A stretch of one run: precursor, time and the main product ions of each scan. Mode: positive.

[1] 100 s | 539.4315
#m/z	I
539.4260	0.40
522.4225	0.15
521.4194	1.00
518.3213	0.03
504.4086	0.26
503.4133	0.55
486.4009	0.16
485.3958	0.13
468.3850	0.10
467.3833	0.07
449.3711	0.06
405.3762	0.06
393.3914	0.07
391.3624	0.12
375.2136	0.13
361.2749	0.03
245.2200	0.05
235.1679	0.04
184.0726	0.03
133.1040	0.03

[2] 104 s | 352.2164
#m/z	I
352.2173	0.30
335.2861	0.08
311.1908	0.13
311.1485	0.06
311.0117	0.05
293.1798	1.00
293.0090	0.22
251.0030	0.06
232.9861	0.25
148.8905	0.06
146.8729	0.06
110.9772	0.05
59.0641	0.04

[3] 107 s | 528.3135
#m/z	I
528.3181	1.00
511.3836	0.01
510.2997	0.07
504.3478	0.01
498.7839	0.02
487.1987	0.01
478.3316	0.02
469.2927	0.15
425.2932	0.01
425.2650	0.02
424.1267	0.01
419.1853	0.01
387.2879	0.10
356.2886	0.01
339.2836	0.01
321.2094	0.01
313.2600	0.01
184.0741	0.01
162.9468	0.01
161.0162	0.01
104.1085	0.03
59.0622	0.01

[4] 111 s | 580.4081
#m/z	I
580.4090	0.13
522.3568	1.00
504.3486	0.06
184.0735	0.12

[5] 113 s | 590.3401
#m/z	I
590.3354	0.74
510.4427	0.07
491.2352	0.50
435.1707	1.00
379.1052	0.11
229.0030	0.30
184.0731	0.03
183.0408	0.09
165.0312	0.04
100.1129	0.06

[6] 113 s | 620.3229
#m/z	I
620.3220	1.00
603.4088	0.01
560.3005	0.14
560.2065	0.02
540.4550	0.01
521.2393	0.01
504.2792	0.07
501.2313	0.03
475.2181	0.01
465.1843	0.06
457.2067	0.05
445.2082	0.03
426.3577	0.03
321.2081	0.02
296.0512	0.01
259.0143	0.01
236.9804	0.01
213.0502	0.01
184.0746	0.06
162.9469	0.01
104.1083	0.04
86.1014	0.01

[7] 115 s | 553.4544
#m/z	I
553.4603	1.00
536.4183	0.15
536.3930	0.03
535.3298	0.03
518.4127	0.03
518.3848	0.03
517.3260	0.03
510.2718	0.04
497.1296	0.03
497.1116	0.04
497.0947	0.10
497.0811	0.05
493.3325	0.06
493.1964	0.03
471.2950	0.04
451.1659	0.05
433.2549	0.11
433.1185	0.07
389.2781	0.03
195.0412	0.05
184.0742	0.04
59.0630	0.28

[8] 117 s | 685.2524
#m/z	I
685.2615	0.55
625.4097	0.07
545.3269	0.03
491.3698	0.10
435.1656	0.03
430.0935	0.05
195.0352	1.00
116.9681	0.11

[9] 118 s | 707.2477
#m/z	I
707.2515	1.00
513.2168	0.31
457.1524	0.57
445.0203	0.08
427.0126	0.63
324.9059	0.07
232.9818	0.04
217.0155	0.03

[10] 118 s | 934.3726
#m/z	I
934.3705	1.00
874.2778	0.01
672.1936	0.01
672.1458	0.12
654.1278	0.33
610.1359	0.04
532.3371	0.02
510.3439	0.01

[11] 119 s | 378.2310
#m/z	I
378.2343	0.15
337.2081	0.11
320.1908	0.03
319.1960	1.00
279.0963	0.12

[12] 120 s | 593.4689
#m/z	I
593.4612	0.91
576.4745	0.23
575.4811	0.23
575.4595	0.09
558.4691	0.19
558.4509	0.15
557.4549	0.51
535.3698	0.09
533.3468	1.00
474.2750	0.18
473.2880	0.14
473.2535	0.10
471.3416	0.12
461.3497	0.14
435.3396	0.14
435.1729	0.18
399.2632	0.09
280.2349	0.09
279.2386	0.10
277.2193	0.13
195.0332	0.29
104.1076	0.11

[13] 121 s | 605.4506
#m/z	I
605.4451	0.25
411.0458	0.17
325.2134	1.00
217.0182	0.26

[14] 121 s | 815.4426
#m/z	I
815.4330	0.28
603.0532	0.03
535.3589	0.04
535.3376	0.04
535.2065	1.00
534.3405	0.11
533.3583	0.03
533.3311	0.03
532.3491	0.07
513.2064	0.07
479.1361	0.06
475.2715	0.05
457.1618	0.04
457.1417	0.04
325.2058	0.04

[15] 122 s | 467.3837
#m/z	I
467.3875	1.00
450.3681	0.05
450.3553	0.02
432.3520	0.11
432.3356	0.02
414.3620	0.06
414.3405	0.13
404.3690	0.11
404.3500	0.02
325.2191	0.04
136.1151	0.02
59.0628	0.30

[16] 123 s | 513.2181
#m/z	I
513.2169	0.48
510.3383	0.03
496.4088	0.03
495.3567	0.19
457.1519	1.00
393.1681	0.03
232.9826	0.03
186.0755	0.10
185.0768	0.13
184.0739	0.22
124.9999	0.03
104.1077	0.09

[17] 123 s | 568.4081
#m/z	I
568.4035	0.14
510.3561	1.00
492.3427	0.09
184.0733	0.15
104.1078	0.04

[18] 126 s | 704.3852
#m/z	I
704.3877	0.16
510.3547	1.00
492.3447	0.06
184.0738	0.10

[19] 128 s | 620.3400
#m/z	I
560.3611	0.06
560.2004	0.05
540.4354	0.05
533.3542	0.07
521.2424	0.18
465.1803	1.00
409.1229	0.05
259.0140	0.24
213.0531	0.11
195.0358	0.03
184.0732	0.10
104.1077	0.03
100.1119	0.04

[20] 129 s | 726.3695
#m/z	I
726.3718	0.19
690.4013	0.06
667.3550	0.07
666.2745	0.07
563.1365	0.07
543.3663	0.10
532.3891	0.08
532.3372	1.00
473.2858	0.03
473.2650	0.15
238.0892	0.17
237.0834	0.47
196.0397	0.05
195.0358	0.21
104.1064	0.05

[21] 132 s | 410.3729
#m/z	I
410.3760	1.00
393.3372	0.02
393.3143	0.02
393.2298	0.21
352.3159	0.03
279.1590	0.06
261.1482	0.03
167.0329	0.05
149.0235	0.51
115.0743	0.03
113.1285	0.03
100.1134	0.02
59.0627	0.40

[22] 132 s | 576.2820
#m/z	I
576.2817	1.00
541.3708	0.01
520.2354	0.02
520.2156	0.01
489.2227	0.02
433.1550	0.32
377.0890	0.06
335.1703	0.01
245.0022	0.01
88.0769	0.14

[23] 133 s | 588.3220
#m/z	I
588.3210	1.00
586.4285	0.01
532.2552	0.02
433.1542	0.35
377.0909	0.05
321.0316	0.02
100.1129	0.17
83.0865	0.01

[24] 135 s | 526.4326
#m/z	I
526.4352	0.61
509.4210	0.04
509.3886	0.06
509.1961	0.08
508.3647	0.09
327.2007	0.27
186.0777	0.36
185.0775	0.48
184.0736	1.00
177.1114	0.04
133.0867	0.08
124.9998	0.05
89.0620	0.04

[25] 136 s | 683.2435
#m/z	I
683.2466	0.99
445.0265	0.07
427.0114	0.30
324.9060	0.04
195.0365	1.00
116.9688	0.08

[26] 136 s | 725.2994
#m/z	I
725.2985	0.21
707.4663	0.06
665.3795	0.04
665.3467	0.08
665.1411	0.06
662.2632	0.07
531.2929	0.03
531.2636	0.08
469.0527	0.09
411.0382	0.07
237.1669	0.04
237.0860	1.00
217.0401	0.03
195.0361	0.51
116.9689	0.05

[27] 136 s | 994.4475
#m/z	I
994.4439	0.46
977.4355	0.12
921.3666	0.14
865.3204	0.07
865.2768	0.04
506.2448	0.38
489.2173	1.00
433.1560	0.32
377.1191	0.06
377.0904	0.20
321.0271	0.06

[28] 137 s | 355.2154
#m/z	I
355.2195	0.11
313.2059	0.15
295.1952	1.00

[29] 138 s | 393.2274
#m/z	I
376.2595	1.00
311.1789	0.08
302.1808	0.03
295.1958	0.06
293.1884	0.04
292.2054	0.05
217.0172	0.15
149.0211	0.14

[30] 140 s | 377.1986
#m/z	I
377.1971	1.00
342.3244	0.03
321.0278	0.03
317.2039	0.02
317.1900	0.10
317.1752	0.03
316.9713	0.02
313.2000	0.11
304.9009	0.02
295.1938	0.35
274.9779	0.02
256.9975	0.01
256.9623	0.29
214.9541	0.01
195.0306	0.03
120.9699	0.02
116.9689	0.01

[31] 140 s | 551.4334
#m/z	I
551.4346	0.62
491.2426	0.07
491.2141	0.03
313.2065	0.10
295.1952	1.00
184.0724	0.04

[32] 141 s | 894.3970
#m/z	I
894.3960	1.00
656.1647	0.26
638.1561	0.83
594.1694	0.18
521.1448	0.07

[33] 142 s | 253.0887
#m/z	I
253.0916	0.09
195.0369	1.00
134.9786	0.06
116.9683	0.70
59.0630	0.38

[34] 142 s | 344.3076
#m/z	I
344.3090	1.00
327.2758	0.07
327.2005	0.06
327.0790	0.87
327.0128	0.03
309.2655	0.06
268.2984	0.13
251.0466	0.07
215.0242	0.06
174.9963	0.03
153.0698	0.04
152.0674	0.04
58.0661	0.03

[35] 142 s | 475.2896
#m/z	I
415.2809	0.06
415.2444	0.05
373.2191	0.03
355.2185	0.50
313.2071	0.16
295.1944	1.00

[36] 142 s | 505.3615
#m/z	I
505.3616	1.00
470.3594	0.21
445.3955	0.02
435.1648	0.12
295.1940	0.10
195.0352	0.14
183.0335	0.04
59.0651	0.02
59.0599	0.05

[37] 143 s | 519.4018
#m/z	I
519.4006	1.00
502.4062	0.07
502.2337	0.11
502.2169	0.03
502.1991	0.05
460.2324	0.07
459.2044	0.87
434.1604	0.13
433.1689	0.08
378.0899	0.08
325.2848	0.06
321.0270	0.11
301.2210	0.25
295.1908	0.13
262.9750	0.14
239.1587	0.04
104.1075	0.03

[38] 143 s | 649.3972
#m/z	I
621.1875	0.77
617.4669	0.85
617.1793	0.68
608.3737	0.51
607.3994	0.51
591.4713	0.50
591.4378	0.33
589.4265	0.17
589.4012	1.00
558.1765	0.32
558.1564	0.32
528.1992	0.47
505.2653	0.15
455.2984	0.59
393.1550	0.41
393.1229	0.54
333.2092	0.13
319.1893	0.25
295.1949	0.24
185.0754	0.19
184.0741	0.84
59.0628	0.47

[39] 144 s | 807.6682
#m/z	I
747.4723	0.53
747.4084	0.16
747.3795	0.11
745.3109	0.16
616.1873	0.32
614.1771	1.00
613.4474	0.96
613.4086	0.21
551.4569	0.69
551.4352	0.26
546.3831	0.14
546.3633	0.57
491.2437	0.13
491.2098	0.20
490.2525	0.30
490.2218	0.39
490.2010	0.09
489.2335	0.37
448.2431	0.16
371.0798	0.07
295.1913	0.10
184.0741	0.47

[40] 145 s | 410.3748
#m/z	I
410.3739	0.47
393.3537	0.03
393.3253	0.04
393.2298	0.30
282.1612	0.11
279.1599	0.10
261.1492	0.10
217.0163	0.05
195.0373	0.04
184.0744	0.04
167.0329	0.11
149.0235	1.00
133.0824	0.06
121.0284	0.04
115.0742	0.05
113.1306	0.05
71.0864	0.05
59.0631	0.26

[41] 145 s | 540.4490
#m/z	I
540.4457	1.00
523.4360	0.34
522.2919	0.02
505.4286	0.41
487.4242	0.13
487.3896	0.01
469.4023	0.01
469.3839	0.01
346.3338	0.03
327.1994	0.37
283.1794	0.03
281.0555	0.03
279.2319	0.02
239.1518	0.04
237.1937	0.01
221.1361	0.02
195.0350	0.13
177.1156	0.04
177.1057	0.01
133.0875	0.10
100.1114	0.03
89.0611	0.06

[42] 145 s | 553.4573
#m/z	I
553.4554	1.00
512.1941	0.02
497.3471	0.12
493.2341	0.07
491.2473	0.10
456.1547	0.02
456.1321	0.09
443.2869	0.09
415.3106	0.07
196.0368	0.06
195.0293	0.04
185.0762	0.04
59.0624	0.25

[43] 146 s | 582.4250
#m/z	I
582.4224	0.12
524.3713	1.00
506.3609	0.07
184.0741	0.13

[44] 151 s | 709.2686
#m/z	I
709.2685	1.00
651.4468	0.09
445.0238	0.16
427.0133	1.00
324.9067	0.14
232.9824	0.05
184.0725	0.03

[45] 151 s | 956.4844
#m/z	I
956.4949	0.17
674.2307	0.34
616.1776	1.00
546.3506	0.03

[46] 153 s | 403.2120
#m/z	I
403.2146	1.00
362.2381	0.01
361.1996	0.01
343.2018	0.27
343.1717	0.01
339.2223	0.02
321.2100	0.20
195.0348	0.01

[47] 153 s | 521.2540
#m/z	I
521.2615	0.71
504.4302	0.05
504.2384	0.36
504.2189	0.13
503.4237	0.09
461.2595	0.08
461.2397	0.12
461.1695	0.03
434.1569	0.21
378.0963	0.28
377.1068	0.06
377.0865	0.08
327.2261	0.34
322.0319	0.10
321.2114	0.13
321.0403	0.06
321.0229	0.06
238.9991	1.00
217.0182	0.36
195.0362	0.06
147.0197	0.05

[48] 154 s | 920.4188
#m/z	I
920.4149	1.00
656.1697	0.19
638.1591	0.69
594.1704	0.10
521.1373	0.04

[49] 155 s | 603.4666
#m/z	I
603.4647	0.68
339.2223	0.12
321.2111	1.00

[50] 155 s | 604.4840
#m/z	I
546.3538	0.03
340.2264	0.12
339.2202	0.15
322.2140	1.00
321.2108	0.95

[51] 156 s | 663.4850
#m/z	I
603.4658	0.82
381.2370	0.07
339.2209	0.11
321.2103	1.00

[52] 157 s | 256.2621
#m/z	I
256.2647	1.00
239.1449	0.19
239.1204	0.02
211.0492	0.02
200.1977	0.02
196.9214	0.01
196.0381	0.02
163.0772	0.24
154.9735	0.03
133.0817	0.04
131.9591	0.02
130.1282	0.03
116.9747	0.02
113.9522	0.02
105.0465	0.02
105.0341	0.12
89.0618	0.03
88.0785	0.02
74.0577	0.01
59.0599	0.01
59.0501	0.01
57.0406	0.01

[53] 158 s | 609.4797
#m/z	I
609.4870	0.20
574.4542	0.11
556.4312	0.07
551.3868	0.10
551.3575	0.04
549.3526	0.04
549.2602	0.04
549.1945	0.08
489.3131	0.04
489.2313	0.10
489.2011	0.04
467.2126	0.06
415.3438	0.03
415.2109	0.88
327.2261	1.00
303.0859	0.09
292.9982	0.04
219.1801	0.06
195.0352	0.04
184.0735	0.07

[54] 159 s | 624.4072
#m/z	I
624.4149	1.00
589.4491	0.09
564.3307	0.05
564.2989	0.01
564.1967	0.11
564.1363	0.06
562.3229	0.07
539.3182	0.05
525.4399	0.06
520.2781	0.01
520.1891	0.06
504.2798	0.02
504.2481	0.12
503.2598	0.22
479.1979	0.02
465.1709	0.04
353.0348	0.02
259.0144	0.06
232.9820	0.03
184.0713	0.08
100.1205	0.05
59.0631	0.23

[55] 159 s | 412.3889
#m/z	I
412.3878	0.40
395.3967	0.10
371.2359	0.10
352.0461	0.41
321.1880	0.03
293.0086	0.31
292.9940	0.06
280.1456	0.08
250.9924	0.11
232.9816	0.69
218.0195	0.62
217.0473	0.12
217.0190	0.79
151.0343	0.04
149.0184	0.22
148.8852	0.06
146.8703	0.16
100.1143	0.41
83.0852	0.04
59.0636	1.00

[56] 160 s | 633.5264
#m/z	I
616.1795	1.00
615.1887	0.03
615.1624	0.05
571.1877	0.20
560.1564	0.04
557.1681	0.15
556.1581	0.05
521.2910	0.04
519.2759	0.07
515.2419	0.09
498.1648	0.08
498.1362	0.05
355.2106	0.05
353.2040	0.06
337.1870	0.04
269.2997	0.03
59.0630	0.12

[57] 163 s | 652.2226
#m/z	I
635.2463	0.17
592.4736	1.00
579.2286	0.25
511.1714	0.15
184.0733	0.99

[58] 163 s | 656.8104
#m/z	I
656.8143	0.06
654.3337	0.05
640.3151	0.15
639.3118	1.00
638.3070	0.06
637.3033	0.47
584.2490	0.04
583.2512	0.40
582.2523	0.10
581.2411	0.15
527.1859	0.07
526.1835	0.04
525.1797	0.04

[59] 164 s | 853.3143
#m/z	I
853.3180	1.00
793.2073	0.02
659.2838	0.75
217.0194	0.28

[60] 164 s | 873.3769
#m/z	I
873.3851	0.24
873.3683	0.14
855.2381	0.11
659.3012	0.11
481.9224	0.03
237.0843	1.00
195.0355	0.27
116.9712	0.04

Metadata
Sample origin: Homo sapiens
Study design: Plasma from patients with treatment-resistant depression undergoing electroconvulsive therapy was profiled by untargeted LC-MS. Samples were taken before the first ECT treatment and about 3 weeks later, before the tenth treatment, to look for biomarkers of treatment response.
Material: blood plasma
Method: QTOF positive mode
Clinical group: treatment-resistant depression
Treatment: electroconvulsive therapy
Time: about 3 weeks, before tenth ECT
Project: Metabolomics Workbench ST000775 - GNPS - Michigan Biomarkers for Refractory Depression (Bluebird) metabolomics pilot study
